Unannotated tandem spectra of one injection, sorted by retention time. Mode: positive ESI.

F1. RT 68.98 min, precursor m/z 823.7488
**Big peaks (> 30 %)** 184.0731
**Mid-size peaks (10–30 %)** 185.0768 523.4625
**Small peaks (≤ 10 %)** 95.0858 96.0888 109.1013 121.1016 135.1166 146.9818 238.2241 521.4546 522.4608 524.4663 549.4780 550.4873 551.4932 552.4958 577.5129 578.5140 605.5424 606.5449 764.5593

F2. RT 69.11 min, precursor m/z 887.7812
**Big peaks (> 30 %)** 184.0732
**Mid-size peaks (10–30 %)** 185.0767
**Small peaks (≤ 10 %)** 125.0001 146.9814 169.2027 186.0778 207.9700 268.2884 334.0755 390.4111 534.4937 564.5411 622.6233 748.1237 827.3975 829.6057 880.7798

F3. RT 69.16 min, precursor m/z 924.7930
**Big peaks (> 30 %)** 603.6875 907.8457
**Mid-size peaks (10–30 %)** 602.5735 625.5603
**Small peaks (≤ 10 %)** 492.4818 520.4932 576.6213 577.6708 601.6058 604.5371 605.6752 623.8938 624.5967 626.6318 627.5928 650.6506 651.6820 653.7358 864.7644 865.7118 889.8783 906.8285

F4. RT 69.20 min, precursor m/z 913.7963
**Big peaks (> 30 %)** 184.0732
**Mid-size peaks (10–30 %)** 185.0765 913.7863
**Small peaks (≤ 10 %)** 95.0854 97.1015 106.0956 109.1007 125.0003 184.2106 358.8106 404.3893 560.1793 605.4136 619.1451 723.7365

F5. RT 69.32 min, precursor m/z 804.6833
**Big peaks (> 30 %)** 184.0956 524.6093 547.5935 548.6682 550.5835 577.5278 787.1177
**Mid-size peaks (10–30 %)** 212.2489 309.2711 473.5728 476.2548 523.6035 551.2714 553.2115 563.5261 576.7574 646.5400 744.9463 746.2664 761.7737 766.3816
**Small peaks (≤ 10 %)** 200.1927

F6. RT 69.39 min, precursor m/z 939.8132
**Big peaks (> 30 %)** 184.0732 939.8044
**Mid-size peaks (10–30 %)** 291.2319
**Small peaks (≤ 10 %)** 93.9180 98.0045 103.9696 105.9444 123.0751 130.1366 310.3751 380.7001 414.8978 448.0111 457.0771 485.2626 494.0134 528.4679 662.5185 671.6724 759.1982 812.7365 874.0799

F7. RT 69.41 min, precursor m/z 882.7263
**Big peaks (> 30 %)** 599.5220 600.5642 864.8358
**Mid-size peaks (10–30 %)** 601.5494 602.5804
**Small peaks (≤ 10 %)** 184.0361 525.6464 526.5719 543.5124 544.5234 546.6440 582.3629 604.6540 616.7399 618.7375 627.7151 628.6053 756.8203 770.7046 784.8823 798.7842 865.5272

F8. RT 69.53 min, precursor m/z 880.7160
**Big peaks (> 30 %)** 184.0362 597.6198 820.7319 821.8184
**Mid-size peaks (10–30 %)** 575.6233 596.5668 598.3889 599.6155 600.7126 601.6224 622.5999 623.5800 624.6468 626.5800 837.8140 862.6995
**Small peaks (≤ 10 %)** 625.5479 675.6411 697.7606 823.3082 863.6990 872.0902

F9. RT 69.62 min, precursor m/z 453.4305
**Big peaks (> 30 %)** 113.1265 141.1617 155.1573 225.2547 281.3413 435.2840
**Mid-size peaks (10–30 %)** 109.1286 123.0679 127.0219 169.1737 173.1725 179.2077 183.1313 263.3187 327.2380 395.0155 397.4445 409.2165 411.1400 436.2960
**Small peaks (≤ 10 %)** 137.1148 392.2461

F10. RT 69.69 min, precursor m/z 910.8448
**Big peaks (> 30 %)** 627.6791 628.6934 629.6567 632.4966 654.3970 658.6820 727.6671 851.0732 851.8824 853.2352 854.6521 892.1299 892.9728 893.9656 901.0743
**Mid-size peaks (10–30 %)** 340.3640 575.4711 610.5751 625.6324 630.5260 811.9169 868.9669

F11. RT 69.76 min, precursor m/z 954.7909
**Big peaks (> 30 %)** 574.6334 625.6084 626.5873 649.8661 650.6796 669.6664 671.6120 672.6733 673.5658 895.8879 936.9779
**Mid-size peaks (10–30 %)** 464.3343 548.5454 623.6320 647.8368 670.6135 674.5707 675.7478 698.6465 891.7428 894.6465 936.0822

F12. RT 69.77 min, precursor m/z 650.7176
**Big peaks (> 30 %)** 650.7124
**Mid-size peaks (10–30 %)** 632.6092 633.6215
**Small peaks (≤ 10 %)** 156.0861 209.2502 263.2931 265.1293 313.2104 315.2190 337.3694 339.3543 341.3184 368.3452 369.3862 387.4076 521.4006 588.1292 591.8079 592.6792 593.3721 608.5591 634.5388

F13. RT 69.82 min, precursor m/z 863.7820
**Big peaks (> 30 %)** 339.2091 423.6604 481.8249 523.2811 551.5282 621.3301 626.4659 679.7842 680.6979 681.5776 805.4421 834.5049
**Mid-size peaks (10–30 %)** 313.2759 745.3011 795.2144 826.3828

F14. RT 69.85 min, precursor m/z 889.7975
**Big peaks (> 30 %)** 184.0729
**Mid-size peaks (10–30 %)** 634.5482
**Small peaks (≤ 10 %)** 98.9054 109.1023 121.0142 126.0617 169.0961 170.9077 292.2452 301.9951 385.9271 523.4528 576.5070 590.5080 612.3787 633.5414 752.9416 873.9176

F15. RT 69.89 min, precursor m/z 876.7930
**Big peaks (> 30 %)** 576.6089 577.5708 604.6250 605.5962 859.7783
**Mid-size peaks (10–30 %)** 575.5347 603.6145
**Small peaks (≤ 10 %)** 548.6045 549.6316 550.6138 551.6394 573.6296 578.5712 579.7136 601.5835 602.6058 606.7766 621.6223 649.7181 817.6812 841.7896

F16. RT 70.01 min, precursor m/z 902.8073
**Big peaks (> 30 %)** 602.6004 603.5942 604.5909 605.6112 885.8549
**Mid-size peaks (10–30 %)** 601.6208 867.8408
**Small peaks (≤ 10 %)** 340.3306 574.5679 575.7728 576.7090 577.6651 579.6382 599.5794 629.7507 630.7542 631.7487 647.6066 843.6989 885.0059 886.5836

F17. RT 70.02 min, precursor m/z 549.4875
**Big peaks (> 30 %)** 211.1283 237.1817 239.2522 265.1910 313.2896
**Mid-size peaks (10–30 %)** 123.1095 135.1575 137.1029 149.1002 151.1557 219.2610 247.2914 285.1851 293.2901 321.3383 475.5310
**Small peaks (≤ 10 %)** 121.0888 139.1259 163.1334 193.1762 221.1861 238.2490

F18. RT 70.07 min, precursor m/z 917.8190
**Big peaks (> 30 %)** 917.8066
**Mid-size peaks (10–30 %)** 601.6615 857.9181 899.9182 900.8044
**Small peaks (≤ 10 %)** 563.7131 575.6215 577.5988 603.6570 635.5989 636.4368 637.6555 639.7108 661.6365 663.6453 734.4290 735.5703 858.8527 859.6851 860.4750 861.6786 898.7747

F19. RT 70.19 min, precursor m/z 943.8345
**Big peaks (> 30 %)** 661.4995 662.6173 675.6691 761.6366 884.0100 884.6967 926.0669
**Mid-size peaks (10–30 %)** 611.5304 613.1401 625.7789 627.0000 630.6609 647.6444 648.5359 676.6029 687.5635 688.7401 715.6781 753.9329 797.7927 883.0128 925.1854

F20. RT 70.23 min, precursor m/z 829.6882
**Big peaks (> 30 %)** 184.0662 498.5919 573.2175 573.8283 577.0541 595.6661 601.8309 811.2101 811.9332
**Mid-size peaks (10–30 %)** 196.2254 325.1423 491.4800 530.7283 559.4449 563.6239 574.5214 575.3647 693.4834 706.9282 768.9733 770.8390 812.8813

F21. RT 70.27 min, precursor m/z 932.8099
**Big peaks (> 30 %)** 184.0731
**Mid-size peaks (10–30 %)** 650.5198
**Small peaks (≤ 10 %)** 109.1010 125.0000 265.2535 600.5021 602.5244 603.5400 604.5386 621.4789 622.4897 623.4993 624.5027 625.5182 626.5200 627.5339 628.5362 629.5486 630.5541 649.5182 651.5281 652.5345

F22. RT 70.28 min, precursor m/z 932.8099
**Big peaks (> 30 %)** 623.5936 625.6926 649.6084 650.6013 651.6053 915.9092
**Mid-size peaks (10–30 %)** 587.6759 611.6475 621.5919 624.5560 626.6017 652.6465
**Small peaks (≤ 10 %)** 585.5923 622.5646 627.6217 629.7126 647.7461 653.6475 654.6617 675.7380 914.2067 915.2300

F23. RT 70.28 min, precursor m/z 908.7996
**Big peaks (> 30 %)** 184.0731
**Mid-size peaks (10–30 %)** 185.0767
**Small peaks (≤ 10 %)** 104.1073 124.9997 186.0774 625.5093

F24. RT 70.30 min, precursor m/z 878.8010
**Big peaks (> 30 %)** 597.5297 623.5535 819.6826
**Mid-size peaks (10–30 %)** 595.7688 599.6201 820.7987
**Small peaks (≤ 10 %)** 184.1595 345.2543 537.6985 545.5241 573.5193 575.5056 577.6946 578.8004 579.8393 601.6627 604.6839 605.7739 625.6956 651.7111 695.7231 861.9254

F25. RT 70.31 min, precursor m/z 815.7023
**Big peaks (> 30 %)** 183.9708 559.3999 573.5829 587.6223 797.8683 799.7726
**Mid-size peaks (10–30 %)** 510.4928 533.3546 537.6901 545.6664 563.5067 572.5035 641.4384 691.6689 799.0649
**Small peaks (≤ 10 %)** 281.2641 483.7012 509.5902 535.4719 554.3536 560.7338 674.7678

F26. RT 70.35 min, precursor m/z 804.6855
**Big peaks (> 30 %)** 184.1321
**Mid-size peaks (10–30 %)** 532.3015 646.4513 745.6567 788.3013
**Small peaks (≤ 10 %)** 466.1769 566.7645 602.9102 684.7968 715.3744 743.5490 747.9227

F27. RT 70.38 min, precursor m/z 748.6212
**Big peaks (> 30 %)** 184.0075
**Small peaks (≤ 10 %)** 185.0569 364.3185 510.5111 563.6747 688.5782 729.8101 730.7347 731.8208

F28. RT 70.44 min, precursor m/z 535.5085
**Big peaks (> 30 %)** 263.2469 289.3394 307.3696 313.2365 517.4467
**Mid-size peaks (10–30 %)** 111.1050 123.1124 125.0473 136.9330 139.1803 163.1708 205.2535 219.2115 295.2885 297.3701 317.3876 351.2334 369.4027 462.4410 477.5262 493.5159 526.4244

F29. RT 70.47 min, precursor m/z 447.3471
**Big peaks (> 30 %)** 141.1180 289.1129
**Mid-size peaks (10–30 %)** 307.2215 429.5082
**Small peaks (≤ 10 %)** 99.1110 148.9966 259.1252 332.2874 387.2714 390.2735 405.1254 428.4228 431.2618

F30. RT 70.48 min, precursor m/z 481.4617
**Big peaks (> 30 %)** 155.2000 225.2054 241.2465 281.2445 309.3436
**Mid-size peaks (10–30 %)** 109.1298 125.1464 193.1522 253.2112 381.3912 401.3268 421.3208 435.4437 463.5094 464.3826
**Small peaks (≤ 10 %)** 123.0646 139.0695 269.3039 311.2029 354.1386 423.2403 465.3622

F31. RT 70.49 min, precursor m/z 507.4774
**Big peaks (> 30 %)** 109.1303 121.1221 135.1736 137.0782 177.0996 191.1933 233.2906 263.3171 281.2923 289.3445 489.3712
**Mid-size peaks (10–30 %)** 149.1823 151.1847 179.2314 183.2101 193.1723 197.2353 209.1985 219.1331 241.2238 279.2847 335.3784

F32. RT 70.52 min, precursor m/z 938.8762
**Big peaks (> 30 %)** 609.6141 659.6487 878.7322 920.0886 920.7798 922.0461
**Mid-size peaks (10–30 %)** 313.2562 541.4379 607.6794 610.6665 631.7163 656.7340 660.7449 739.6545 853.8170 870.9742 879.6188 893.7955 896.3756 902.9866 906.9312 929.0261

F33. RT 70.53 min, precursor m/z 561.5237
**Big peaks (> 30 %)** 281.2314 289.2614 307.2614
**Mid-size peaks (10–30 %)** 137.1018 141.0688 177.1018 225.2679 245.1694 263.2524 305.2677 319.3015 543.4670
**Small peaks (≤ 10 %)** 121.0978 123.1016 135.0948 149.1369 151.1003 217.2035 219.1289 237.2403 287.2128 295.2091

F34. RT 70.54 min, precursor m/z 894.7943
**Big peaks (> 30 %)** 599.5084 611.5712 612.6433 614.6529 711.7406 835.7190
**Mid-size peaks (10–30 %)** 343.3544 549.7142 552.4424 562.6914 597.6080 598.5662 613.6570 615.5247 625.5959 626.4801 627.5175 637.6984 638.6688 660.5577 876.8344 877.6931

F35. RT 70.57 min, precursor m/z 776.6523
**Big peaks (> 30 %)** 184.0225
**Small peaks (≤ 10 %)** 184.9695 235.1170 392.4108 492.4373 548.6296 572.6093 591.5854 593.5150 602.4167 647.6600 681.8843 718.0642 731.2297 734.9464 748.5225 752.8727 758.8478 759.5687 763.2357

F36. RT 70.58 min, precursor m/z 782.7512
**Big peaks (> 30 %)** 723.5245
**Mid-size peaks (10–30 %)** 740.7242
**Small peaks (≤ 10 %)** 184.1460 446.5116 497.2815 504.3593 509.5310 537.6288 538.6628 582.9990 591.3740 599.7709 664.6531 667.6206 670.7906 698.8016 724.4928 737.1602 745.2080 764.9271 765.8704 768.3384

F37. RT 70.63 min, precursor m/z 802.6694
**Big peaks (> 30 %)** 184.0227
**Small peaks (≤ 10 %)** 185.0222 185.9762 502.6824 536.2117 545.6776 604.7672 690.5580 742.5940 775.6307 776.5560 780.0372 783.8938 784.7579 785.9983 786.7815

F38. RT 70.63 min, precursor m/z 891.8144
**Big peaks (> 30 %)** 562.5989 610.8363 612.7135 649.5775 650.6467 874.7733
**Mid-size peaks (10–30 %)** 339.3527 561.6569 563.8387 564.6328 576.5614 585.5109 611.7072 624.6798 626.4897 638.4716 651.5573 652.6636 709.4030 808.9617 821.8982
**Small peaks (≤ 10 %)** 423.4127

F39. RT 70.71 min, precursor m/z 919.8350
**Big peaks (> 30 %)** 577.5267 637.6976
**Mid-size peaks (10–30 %)** 575.8474 587.5723 603.6936 623.4151 652.5967 663.5569 667.6826 737.8516 859.8751 861.6118 901.9736 902.8982
**Small peaks (≤ 10 %)** 591.5643 600.5975 609.6553 626.5031 651.6337 736.5966 777.7158 873.1544

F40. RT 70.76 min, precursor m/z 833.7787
**Big peaks (> 30 %)** 184.0730
**Mid-size peaks (10–30 %)** 185.0768 186.0777
**Small peaks (≤ 10 %)** 95.0855 123.1181 124.9997 187.0798 285.8170 577.5199

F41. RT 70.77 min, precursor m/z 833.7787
**Big peaks (> 30 %)** 551.5192 577.5659
**Mid-size peaks (10–30 %)** 184.0665 185.0646 549.7034
**Small peaks (≤ 10 %)** 315.3577 328.3112 351.3442 439.2639 444.8623 523.4442 572.6343 579.6193 605.7368 665.9771 709.8580 776.4365 777.4996 789.7563 815.7599 816.8619

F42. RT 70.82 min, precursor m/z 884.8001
**Big peaks (> 30 %)** 600.5973 601.6317 602.5453 626.5254 627.6176 628.5988
**Mid-size peaks (10–30 %)** 184.0650 401.4798 578.6299 598.5900 599.6296 603.6194 825.0889 826.8940 866.3087 867.3413 868.0095
**Small peaks (≤ 10 %)** 307.3091 527.3881 555.4896 597.6047 629.5624

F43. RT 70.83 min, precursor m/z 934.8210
**Big peaks (> 30 %)** 184.0730 283.2635 311.2950 652.5343
**Mid-size peaks (10–30 %)** 602.5190 604.5304 623.5026 624.4961 629.5469 630.5557 651.5215
**Small peaks (≤ 10 %)** 126.8587 158.0800 362.3717 413.3379 415.1158 473.8911 510.9264 517.1075 529.5971 799.0684 805.3994

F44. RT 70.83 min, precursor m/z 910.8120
**Big peaks (> 30 %)** 184.0731
**Mid-size peaks (10–30 %)** 185.0772
**Small peaks (≤ 10 %)** 186.0774 287.2392 389.9336 586.6049 590.1373 604.5334 605.5451 626.5154 628.5261

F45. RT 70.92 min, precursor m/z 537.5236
**Big peaks (> 30 %)** 225.2690 281.1745 297.2988
**Mid-size peaks (10–30 %)** 141.0901 155.1375 169.2079 239.1897 263.1843 455.2534
**Small peaks (≤ 10 %)** 113.0982 127.1177 153.1084 157.1829 185.0178 187.0139 207.1699 229.1551 281.7913 283.3222 303.3478 309.2586 510.0168

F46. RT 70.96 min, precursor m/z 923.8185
**Big peaks (> 30 %)** 562.6768 585.9688 638.3471 639.6719 641.7219 653.8165 679.9240 864.6515 905.5966
**Mid-size peaks (10–30 %)** 185.1473 329.2637 527.6231 593.7142 613.7262 640.7164 667.5410 702.7058 744.1759 837.6056 841.1851 866.8706 906.8440

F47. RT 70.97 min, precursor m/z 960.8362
**Big peaks (> 30 %)** 309.2768 311.2935
**Mid-size peaks (10–30 %)** 109.0971 207.9642 328.7909 394.0658 439.2328 628.5293 652.5361 656.5599 677.5469 678.5551 691.5134 763.5159
**Small peaks (≤ 10 %)** 90.9092 222.0949 445.5455 622.3143

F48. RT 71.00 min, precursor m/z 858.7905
**Big peaks (> 30 %)** 184.0435 185.0590 575.3427 599.7673 792.0343 840.1250
**Mid-size peaks (10–30 %)** 322.8605 534.8690 600.3964 601.5947 676.4784 763.1703 772.6801 801.5331 840.8923

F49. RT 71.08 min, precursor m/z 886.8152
**Big peaks (> 30 %)** 602.6536 604.6109 629.7068 630.5837 868.9851
**Mid-size peaks (10–30 %)** 313.3020 527.7721 530.5980 545.6071 556.2693 574.8156 580.7325 583.7488 603.7991 606.6794 631.6667 843.2850 850.3979 869.9142 873.4731
**Small peaks (≤ 10 %)** 290.2524 509.5693

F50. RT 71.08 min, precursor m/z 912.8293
**Big peaks (> 30 %)** 895.0459 895.9501
**Mid-size peaks (10–30 %)** 563.4646 564.5925 627.6343 628.6449 629.6218 630.6274 656.5598 894.0151
**Small peaks (≤ 10 %)** 565.4645 591.6537 600.7138 602.5715 612.6140 613.5781 615.6036 631.7096 639.7709 655.5944 657.1629 828.8406

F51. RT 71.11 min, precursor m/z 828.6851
**Big peaks (> 30 %)** 184.0351 576.4143 810.7922
**Mid-size peaks (10–30 %)** 575.7688 588.8356
**Small peaks (≤ 10 %)** 252.1090 316.1903 323.1756 516.6815 532.4749 572.8000 593.6082 685.1704 688.8170 703.6149 716.8835 754.8959 769.8156 785.0223 785.7363 787.9318 804.8307

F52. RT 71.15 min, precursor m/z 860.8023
**Big peaks (> 30 %)** 496.7861 580.5920 585.1578 604.6079 626.4015 659.0984 825.9075 835.2958 842.8448
**Mid-size peaks (10–30 %)** 313.7781 465.8911 564.4793 608.7247 839.0127
**Small peaks (≤ 10 %)** 462.4572 815.8870

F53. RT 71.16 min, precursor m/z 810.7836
**Big peaks (> 30 %)** 537.4869 551.5830 751.6997 792.6925 793.7428
**Mid-size peaks (10–30 %)** 523.5902 565.5378 630.5455
**Small peaks (≤ 10 %)** 369.3567 428.0827 511.5337 524.5746 557.4903 563.7438 564.6493 613.6119 625.3724 648.7548 686.5271 724.5411 734.4463 754.4836

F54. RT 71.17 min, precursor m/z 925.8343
**Big peaks (> 30 %)** 521.5187 569.6112 587.9182 626.5579 629.8190 643.5976 668.5397 697.5874 698.5432 837.8574 840.9128 842.5447 868.0803 906.9713 908.1276
**Mid-size peaks (10–30 %)** 330.2819 819.6807 881.3743 888.9170 897.9321 908.9833 923.8208

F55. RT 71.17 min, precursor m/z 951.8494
**Big peaks (> 30 %)** 548.5153 891.7593 892.6431 933.5677 934.6591
**Mid-size peaks (10–30 %)** 305.0700 344.2952 492.4872 546.4399 565.5763 574.5795 576.6047 602.5840 603.8193 604.7026 641.6422 642.4853 652.7797 905.7738 908.9323 916.0098 916.8638

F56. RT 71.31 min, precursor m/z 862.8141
**Big peaks (> 30 %)** 845.7827
**Mid-size peaks (10–30 %)** 563.6010 565.5742 588.5671 589.6479
**Small peaks (≤ 10 %)** 503.6745 537.6281 549.5618 561.5908 562.6131 564.6224 575.6317 577.5428 580.6287 587.6169 590.6799 591.7211 603.6011 606.5681 617.7625 679.6254 827.9089

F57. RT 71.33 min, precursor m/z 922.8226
**Big peaks (> 30 %)** 638.7372 666.5503 905.2815
**Mid-size peaks (10–30 %)** 344.2008 350.3596 564.6460 601.7134 602.5357 625.7702 626.4033 640.5771 665.7077 669.6521 670.5475 783.5836 889.7631 894.0677 904.3020
**Small peaks (≤ 10 %)** 579.6361 637.5291 639.3528 652.6101

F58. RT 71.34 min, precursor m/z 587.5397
**Big peaks (> 30 %)** 289.1945 307.2676 529.5425 569.6118
**Mid-size peaks (10–30 %)** 135.0457 245.0890 263.2249 305.2910 319.3132 321.2762 333.3638 403.3729 527.4273
**Small peaks (≤ 10 %)** 149.0574 165.1600 205.1606 219.1914 247.2543 433.4830 445.4884 475.4972 531.5462

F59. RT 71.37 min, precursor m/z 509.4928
**Big peaks (> 30 %)** 155.1102 225.2800 263.2377 281.2242 450.8238 491.2462
**Mid-size peaks (10–30 %)** 99.0870 109.0874 127.1054 141.0935 253.2879 269.2814 291.2793 309.2820 449.2284
**Small peaks (≤ 10 %)** 113.0330 178.9556 183.2280 241.2314 255.1460 337.3575 375.2465

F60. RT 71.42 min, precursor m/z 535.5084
**Big peaks (> 30 %)** 121.1323 183.1661 219.1096 281.2148 307.3582 517.5261
**Mid-size peaks (10–30 %)** 109.0072 123.1004 127.1256 137.1526 165.1702 177.2276 210.0904 223.2001 289.3267 295.3398 439.3847 475.2209 479.3386 491.9838 505.8276 518.2640

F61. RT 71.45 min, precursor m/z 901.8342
**Big peaks (> 30 %)** 520.5295 544.6879 545.5845 561.8394 575.6121 591.7098 614.4606 615.8104 633.5085 661.8179 830.3890 859.8854 865.7971 872.0088
**Mid-size peaks (10–30 %)** 349.3569 535.5851 577.6069 585.5703 617.6754 717.4066 861.7656 883.5060

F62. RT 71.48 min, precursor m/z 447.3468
**Big peaks (> 30 %)** 141.0782 289.1427 307.1982
**Mid-size peaks (10–30 %)** 99.1356
**Small peaks (≤ 10 %)** 149.0577 279.3099 288.1453 387.1501 390.1523 417.3736 430.3275 431.2632

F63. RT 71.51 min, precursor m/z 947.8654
**Big peaks (> 30 %)** 443.2283 564.2627 577.5979 605.6852 627.5411 638.5996 640.6986 654.4431 664.5292 666.7479 930.9620
**Mid-size peaks (10–30 %)** 311.1694 461.3821 586.6207 620.0366 691.3269 696.4636 725.3706 764.5889 786.0040 805.6459 929.9688

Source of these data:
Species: Homo sapiens
MS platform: LTQ Orbitrap Velos
Preparation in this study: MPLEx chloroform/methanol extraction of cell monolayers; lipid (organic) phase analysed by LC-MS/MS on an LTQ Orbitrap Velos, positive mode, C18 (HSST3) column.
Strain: Calu-3
Time: 7 h
Material: cultured lung cells, lipid extract
Treatment: mock infection
Method: lipidomics LC-MS/MS, positive mode, C18 column, LTQ Orbitrap Velos
Extract: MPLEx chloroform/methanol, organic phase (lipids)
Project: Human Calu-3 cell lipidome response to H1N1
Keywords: omics, lipidomics, H7N9
